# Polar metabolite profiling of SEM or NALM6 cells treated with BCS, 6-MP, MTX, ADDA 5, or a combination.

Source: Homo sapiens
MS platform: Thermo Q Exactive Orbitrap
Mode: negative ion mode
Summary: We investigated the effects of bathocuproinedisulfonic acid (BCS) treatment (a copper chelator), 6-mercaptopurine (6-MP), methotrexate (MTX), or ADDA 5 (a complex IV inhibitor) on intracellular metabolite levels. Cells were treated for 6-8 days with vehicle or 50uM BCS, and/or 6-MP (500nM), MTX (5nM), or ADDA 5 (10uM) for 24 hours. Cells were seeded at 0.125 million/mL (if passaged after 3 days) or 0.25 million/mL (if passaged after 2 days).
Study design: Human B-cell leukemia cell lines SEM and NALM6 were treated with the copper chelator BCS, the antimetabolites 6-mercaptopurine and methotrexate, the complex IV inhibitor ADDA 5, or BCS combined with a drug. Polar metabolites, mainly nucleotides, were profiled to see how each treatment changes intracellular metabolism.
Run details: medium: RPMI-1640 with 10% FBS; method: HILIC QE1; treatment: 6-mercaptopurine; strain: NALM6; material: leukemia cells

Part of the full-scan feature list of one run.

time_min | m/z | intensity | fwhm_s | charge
4.98 | 227.005 | 1.2e6 | 6 | -
4.98 | 123.015 | 1.2e6 | 10 | -
4.98 | 171.988 | 8.1e5 | 11 | -
4.98 | 230.982 | 6.9e5 | 6 | -
4.98 | 244.974 | 6.9e5 | 6 | -
4.98 | 111.994 | 6.0e5 | 6 | -
4.98 | 277.962 | 5.9e5 | 6 | -
4.98 | 153.031 | 5.8e5 | 43 | -
4.98 | 85.030 | 5.7e5 | 18 | -
5.00 | 625.950 | 3.3e6 | 5 | -
5.00 | 641.945 | 3.2e6 | 7 | 1
5.00 | 380.987 | 1.3e6 | 6 | -
5.00 | 593.960 | 1.3e6 | 6 | -
5.00 | 395.000 | 9.0e5 | 6 | -
5.00 | 492.933 | 7.8e5 | 6 | -
5.04 | 758.967 | 8.0e6 | 6 | -
5.04 | 228.013 | 7.8e6 | 6 | 1
5.04 | 276.988 | 7.3e6 | 3 | -
5.04 | 106.996 | 6.3e6 | 8 | -
5.04 | 212.057 | 6.3e6 | 8 | -
5.04 | 381.982 | 4.3e6 | 5 | 1
5.04 | 260.993 | 3.7e6 | 3 | 1
5.04 | 586.993 | 2.8e6 | 5 | 1
5.04 | 426.938 | 2.5e6 | 3 | 1
5.04 | 391.034 | 2.4e6 | 4 | 1
5.04 | 416.948 | 2.3e6 | 5 | 1
5.04 | 233.982 | 2.2e6 | 8 | -
5.04 | 350.010 | 2.1e6 | 6 | -
5.04 | 351.012 | 2.0e6 | 7 | 1
5.04 | 249.062 | 1.9e6 | 3 | -
5.04 | 367.007 | 1.8e6 | 8 | -
5.04 | 245.981 | 1.6e6 | 8 | -
5.04 | 379.979 | 1.4e6 | 6 | -
5.04 | 594.981 | 1.4e6 | 6 | 1
5.04 | 255.234 | 1.3e6 | 6 | -
5.04 | 306.020 | 1.3e6 | 5 | -
5.04 | 382.966 | 1.1e6 | 5 | -
5.04 | 378.971 | 1.0e6 | 6 | -
5.04 | 626.953 | 9.6e5 | 6 | -
5.04 | 347.043 | 9.2e5 | 5 | -
5.04 | 366.987 | 8.1e5 | 6 | -
5.04 | 304.978 | 8.0e5 | 8 | -
5.04 | 278.984 | 7.4e5 | 3 | -
5.04 | 449.075 | 7.3e5 | 5 | -
5.04 | 283.265 | 7.1e5 | 5 | -
5.04 | 277.996 | 7.1e5 | 3 | -
5.04 | 316.040 | 7.0e5 | 5 | -
5.04 | 293.176 | 6.8e5 | 3 | -
5.04 | 398.957 | 6.6e5 | 8 | -
5.04 | 305.052 | 6.6e5 | 5 | -
5.04 | 365.976 | 6.5e5 | 4 | -
5.04 | 390.038 | 6.4e5 | 5 | -
5.04 | 246.024 | 6.3e5 | 5 | -
5.04 | 229.083 | 6.3e5 | 6 | -
5.04 | 111.999 | 6.0e5 | 6 | -
5.04 | 321.002 | 6.0e5 | 8 | -
5.09 | 272.003 | 1.7e6 | 6 | -
5.09 | 396.971 | 9.8e5 | 5 | -
5.14 | 197.977 | 7.4e5 | 6 | -
5.20 | 154.981 | 8.2e6 | 6 | -
5.20 | 593.960 | 7.9e6 | 4 | 1
5.20 | 228.013 | 6.7e6 | 7 | -
5.20 | 277.944 | 6.1e6 | 4 | -
5.20 | 110.958 | 5.7e6 | 5 | -
5.20 | 426.938 | 5.5e6 | 3 | 1
5.20 | 261.949 | 4.4e6 | 4 | -
5.20 | 201.982 | 4.4e6 | 6 | -
5.20 | 229.977 | 4.3e6 | 4 | 1
5.20 | 260.993 | 4.2e6 | 5 | 1
5.20 | 322.981 | 3.5e6 | 4 | 1
5.20 | 277.961 | 3.3e6 | 4 | -
5.20 | 492.951 | 3.0e6 | 4 | -
5.20 | 460.961 | 2.6e6 | 4 | -
5.20 | 135.971 | 2.5e6 | 6 | -
5.20 | 476.956 | 2.4e6 | 4 | -
5.20 | 122.025 | 2.1e6 | 59 | -
5.20 | 338.976 | 1.8e6 | 4 | -
5.20 | 233.972 | 1.5e6 | 4 | -
5.20 | 215.998 | 1.3e6 | 5 | -
5.20 | 365.976 | 1.3e6 | 5 | -
5.20 | 474.923 | 1.2e6 | 5 | -
5.20 | 292.983 | 1.1e6 | 5 | -
5.20 | 270.967 | 1.1e6 | 4 | -
5.20 | 291.008 | 9.7e5 | 4 | -
5.20 | 609.953 | 9.5e5 | 4 | -
5.20 | 597.955 | 9.3e5 | 4 | -
5.20 | 591.945 | 8.9e5 | 4 | -
5.20 | 200.986 | 8.2e5 | 8 | -
5.20 | 398.958 | 8.1e5 | 5 | -
5.20 | 177.031 | 8.0e5 | 45 | -
5.20 | 657.940 | 7.1e5 | 4 | -
5.20 | 549.971 | 6.9e5 | 5 | -
5.20 | 338.958 | 6.8e5 | 5 | -
5.20 | 244.987 | 5.9e5 | 5 | -
5.20 | 419.960 | 5.8e5 | 4 | -
5.20 | 108.046 | 5.6e5 | 13 | -
5.20 | 225.982 | 5.4e5 | 7 | -
5.22 | 335.017 | 6.4e6 | 6 | 1
5.22 | 275.980 | 2.0e6 | 4 | -
5.22 | 586.993 | 1.9e6 | 6 | -
5.22 | 273.977 | 1.7e6 | 4 | -
5.22 | 378.971 | 1.6e6 | 4 | -
5.22 | 303.975 | 1.3e6 | 5 | -
5.22 | 416.948 | 1.1e6 | 6 | -
5.22 | 232.974 | 9.3e5 | 5 | -
5.22 | 249.062 | 8.9e5 | 6 | -
5.22 | 233.982 | 7.2e5 | 5 | -
5.22 | 231.990 | 6.5e5 | 5 | -
5.22 | 229.987 | 4.6e6 | 4 | -
5.22 | 212.057 | 4.4e6 | 6 | -
5.22 | 391.034 | 3.1e6 | 4 | -
5.22 | 136.041 | 2.9e6 | 14 | -
5.22 | 185.987 | 2.6e6 | 21 | -
5.22 | 381.982 | 2.3e6 | 5 | -
5.22 | 167.994 | 2.2e6 | 6 | 1
5.22 | 152.035 | 1.8e6 | 29 | -
5.22 | 382.966 | 1.8e6 | 4 | -
5.22 | 350.009 | 1.7e6 | 4 | -
5.22 | 200.998 | 1.4e6 | 34 | -
5.22 | 154.963 | 1.3e6 | 5 | -
5.22 | 246.023 | 1.3e6 | 3 | -
5.22 | 289.038 | 1.3e6 | 4 | -
5.22 | 306.020 | 1.2e6 | 4 | -
5.22 | 161.036 | 1.1e6 | 13 | -
5.22 | 316.040 | 1.1e6 | 4 | -
5.22 | 261.981 | 1.1e6 | 4 | -
5.22 | 135.986 | 1.1e6 | 6 | -
5.22 | 107.991 | 1.1e6 | 11 | -
5.22 | 379.979 | 1.0e6 | 5 | -
5.22 | 137.036 | 1.0e6 | 50 | -
5.22 | 245.016 | 9.9e5 | 4 | -
5.22 | 192.030 | 9.1e5 | 11 | -
5.22 | 373.022 | 9.0e5 | 4 | -
5.22 | 214.072 | 8.9e5 | 11 | -
5.22 | 347.026 | 8.2e5 | 3 | -
5.22 | 261.010 | 7.9e5 | 4 | -
5.22 | 185.969 | 7.5e5 | 6 | -
5.22 | 305.052 | 7.4e5 | 4 | -
5.22 | 390.037 | 7.4e5 | 4 | -
5.22 | 194.987 | 7.3e5 | 37 | -
5.22 | 474.959 | 7.3e5 | 4 | -
5.22 | 393.982 | 5.7e5 | 4 | -
5.22 | 240.993 | 5.6e5 | 6 | -
5.22 | 124.994 | 5.4e5 | 11 | -
5.22 | 294.993 | 5.3e5 | 4 | -
5.25 | 272.003 | 1.2e6 | 4 | -
5.30 | 625.950 | 8.0e6 | 2 | 1
5.30 | 277.944 | 7.7e6 | 3 | -
5.30 | 276.988 | 7.1e6 | 4 | -
5.30 | 426.955 | 6.8e6 | 3 | 1
5.30 | 106.996 | 6.4e6 | 13 | 1
5.30 | 229.987 | 5.5e6 | 4 | 1
5.30 | 410.961 | 4.7e6 | 4 | 1
5.30 | 367.007 | 4.6e6 | 3 | 1
5.30 | 261.967 | 4.3e6 | 3 | -
5.30 | 492.933 | 4.2e6 | 4 | -
5.30 | 426.938 | 3.9e6 | 3 | 1
5.30 | 351.012 | 3.9e6 | 3 | 1
5.30 | 87.885 | 3.8e6 | 6 | -
5.30 | 363.997 | 3.2e6 | 6 | -
5.30 | 274.001 | 3.1e6 | 3 | -
5.30 | 380.987 | 2.9e6 | 4 | -
5.30 | 275.980 | 2.6e6 | 3 | -
5.30 | 586.993 | 2.5e6 | 4 | -
5.30 | 273.977 | 2.2e6 | 4 | 1
5.30 | 303.975 | 1.9e6 | 4 | 1
5.30 | 120.999 | 1.8e6 | 6 | -
5.30 | 726.994 | 1.8e6 | 6 | -
5.30 | 126.986 | 1.7e6 | 14 | -
5.30 | 289.038 | 1.7e6 | 9 | 1
5.30 | 316.040 | 1.6e6 | 3 | 1
5.30 | 381.981 | 1.6e6 | 3 | -
5.30 | 277.961 | 1.5e6 | 4 | -
5.30 | 164.989 | 1.4e6 | 6 | -
5.30 | 812.921 | 1.4e6 | 6 | -
5.30 | 382.966 | 1.4e6 | 6 | 1
5.30 | 321.002 | 1.3e6 | 3 | -
5.30 | 416.947 | 1.3e6 | 4 | 1
5.30 | 232.974 | 1.2e6 | 4 | -
5.30 | 261.949 | 1.2e6 | 3 | -
5.30 | 379.979 | 1.1e6 | 6 | -
5.30 | 476.956 | 1.1e6 | 2 | -
5.30 | 261.982 | 1.1e6 | 4 | -
5.30 | 306.020 | 1.0e6 | 4 | -
5.30 | 123.015 | 9.9e5 | 6 | -
5.30 | 233.982 | 9.8e5 | 4 | -
5.30 | 398.956 | 8.6e5 | 4 | -
5.30 | 365.976 | 8.0e5 | 6 | -
5.30 | 109.041 | 7.8e5 | 43 | -
5.30 | 165.997 | 7.3e5 | 10 | -
5.30 | 474.959 | 7.2e5 | 3 | -
5.30 | 154.004 | 7.1e5 | 6 | -
5.30 | 233.972 | 6.7e5 | 5 | -
5.30 | 278.984 | 6.4e5 | 3 | -
5.30 | 217.987 | 6.2e5 | 6 | -
5.30 | 349.014 | 5.7e5 | 5 | -
5.30 | 338.958 | 5.7e5 | 4 | -
5.30 | 384.976 | 5.7e5 | 3 | -
5.30 | 284.846 | 5.6e5 | 4 | -
5.30 | 125.007 | 5.3e5 | 27 | -
